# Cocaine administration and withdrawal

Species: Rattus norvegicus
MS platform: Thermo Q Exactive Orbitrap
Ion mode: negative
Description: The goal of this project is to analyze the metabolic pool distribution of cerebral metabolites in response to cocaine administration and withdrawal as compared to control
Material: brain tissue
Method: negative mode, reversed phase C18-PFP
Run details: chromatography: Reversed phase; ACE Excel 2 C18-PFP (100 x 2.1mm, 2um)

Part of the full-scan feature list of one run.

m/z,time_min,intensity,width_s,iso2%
492.4,2.84,5.9e3,3,-
740.7,2.84,5.6e3,5,-
953.2,2.85,9.7e3,2,-
574.3,2.85,6.9e3,2,-
515.4,2.85,7.6e3,2,-
522.1,2.86,1.6e4,3,29
206.0,2.87,2.9e4,1,-
543.4,2.87,1.4e4,2,19
350.2,2.87,8.9e3,5,-
699.1,2.88,3.5e4,2,12
721.2,2.88,1.6e4,2,17
340.2,2.88,5.9e3,3,-
465.2,2.89,7.2e3,3,-
336.1,2.89,2.9e4,2,-
859.2,2.89,1.5e4,2,-
441.3,2.89,1.4e4,2,-
318.2,2.89,7.6e3,4,-
330.2,2.90,3.2e4,2,24
640.1,2.90,2.4e4,3,-
328.3,2.90,2.3e4,2,-
894.6,2.90,1.9e4,4,-
843.0,2.90,1.9e4,3,-
893.8,2.90,1.2e4,1,-
750.9,2.90,1.2e4,3,-
518.1,2.90,1.1e4,3,-
282.0,2.90,1.0e4,3,-
430.2,2.90,1.0e4,3,-
644.2,2.90,9.9e3,2,-
786.2,2.90,9.8e3,7,-
659.0,2.90,8.7e3,2,-
950.0,2.90,8.7e3,3,-
861.0,2.90,7.5e3,2,-
870.1,2.90,7.4e3,3,-
437.2,2.90,6.8e3,2,-
927.9,2.90,6.5e3,2,-
497.0,2.90,5.6e3,2,-
841.0,2.91,3.5e4,2,-
642.0,2.91,2.5e4,2,-
428.2,2.91,2.0e4,2,-
640.9,2.91,1.8e4,2,-
